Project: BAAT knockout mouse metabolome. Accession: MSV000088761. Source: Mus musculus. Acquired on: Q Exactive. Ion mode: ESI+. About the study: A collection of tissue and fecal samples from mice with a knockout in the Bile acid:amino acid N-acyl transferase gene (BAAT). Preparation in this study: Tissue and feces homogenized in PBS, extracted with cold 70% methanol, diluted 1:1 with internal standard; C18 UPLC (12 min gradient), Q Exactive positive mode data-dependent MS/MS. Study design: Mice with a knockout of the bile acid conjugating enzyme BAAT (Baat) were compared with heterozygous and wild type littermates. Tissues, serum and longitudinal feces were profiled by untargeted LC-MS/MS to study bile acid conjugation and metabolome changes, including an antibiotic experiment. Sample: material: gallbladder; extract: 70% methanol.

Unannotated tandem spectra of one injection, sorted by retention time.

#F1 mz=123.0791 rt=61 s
- 82.0525 = 1000
- 123.0810 = 120

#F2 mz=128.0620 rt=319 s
- 55.0545 = 48
- 82.0650 = 287
- 100.0755 = 104
- 110.0074 = 54
- 128.0620 = 1000

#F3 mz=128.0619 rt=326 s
- 82.0650 = 301
- 86.0960 = 47
- 100.0756 = 64
- 120.9475 = 37
- 128.0621 = 1000

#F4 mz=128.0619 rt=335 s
- 59.9868 = 52
- 82.0648 = 433
- 100.0756 = 116
- 128.0620 = 1000

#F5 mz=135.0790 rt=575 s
- 84.0318 = 62
- 93.0447 = 949
- 94.0525 = 921
- 95.0601 = 40
- 135.0790 = 1000

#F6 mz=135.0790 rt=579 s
- 84.0318 = 108
- 93.0447 = 802
- 94.0525 = 870
- 95.0601 = 70
- 135.0791 = 1000

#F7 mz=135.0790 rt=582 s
- 68.0370 = 52
- 84.0321 = 124
- 93.0446 = 1000
- 94.0525 = 795
- 135.0789 = 865

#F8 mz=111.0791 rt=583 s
- 58.0527 = 945
- 69.0448 = 241
- 70.0524 = 551
- 90.9312 = 98
- 111.0792 = 1000

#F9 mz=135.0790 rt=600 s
- 68.0370 = 53
- 84.0317 = 123
- 93.0447 = 1000
- 94.0525 = 861
- 95.0601 = 49
- 120.0552 = 46
- 135.0790 = 835
